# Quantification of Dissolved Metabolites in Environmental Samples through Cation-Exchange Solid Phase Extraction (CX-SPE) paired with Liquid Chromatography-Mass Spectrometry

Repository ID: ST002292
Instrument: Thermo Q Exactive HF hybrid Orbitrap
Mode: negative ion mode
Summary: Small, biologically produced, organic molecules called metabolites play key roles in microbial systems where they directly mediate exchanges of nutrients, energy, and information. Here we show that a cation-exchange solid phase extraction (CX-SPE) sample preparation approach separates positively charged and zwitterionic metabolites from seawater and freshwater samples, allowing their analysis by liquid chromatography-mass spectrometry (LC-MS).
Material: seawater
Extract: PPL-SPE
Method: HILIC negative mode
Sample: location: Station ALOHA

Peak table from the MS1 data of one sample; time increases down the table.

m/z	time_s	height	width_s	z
353.125	271	4.2e4	14	-
185.154	271	3.7e4	6	-
271.083	271	3.7e4	12	-
76.003	273	5.7e4	34	-
196.074	273	3.7e4	8	-
233.155	274	5.5e4	158	-
147.019	274	3.9e4	61	-
94.997	275	4.8e4	36	-
215.069	275	4.5e4	10	-
151.039	275	4.0e4	19	-
231.051	275	3.8e4	47	-
265.896	275	6.3e4	13	-
144.975	275	4.1e4	12	-
226.801	276	8.3e4	33	-
61.002	277	1.5e5	7	-
61.027	277	8.3e4	8	-
161.001	277	4.5e4	15	-
83.043	277	4.0e4	22	-
328.156	278	4.4e4	13	-
136.942	278	4.2e4	22	-
167.053	279	1.1e5	25	-
295.094	279	4.5e4	42	-
108.019	280	2.1e5	4	-
121.040	280	1.9e5	5	-
160.062	280	1.1e5	5	-
98.035	280	1.1e5	13	-
94.004	280	8.0e4	15	-
112.998	280	6.0e4	6	-
115.050	280	4.2e4	23	-
112.051	280	4.2e4	31	-
438.808	280	3.9e4	10	-
176.094	280	3.8e4	18	-
97.040	281	2.0e5	8	-
123.067	281	1.4e5	9	-
142.040	281	8.7e4	12	-
211.074	281	7.7e4	12	-
140.046	281	7.5e4	5	-
93.045	281	5.5e4	9	-
121.059	281	5.2e4	21	-
93.019	281	5.0e4	19	-
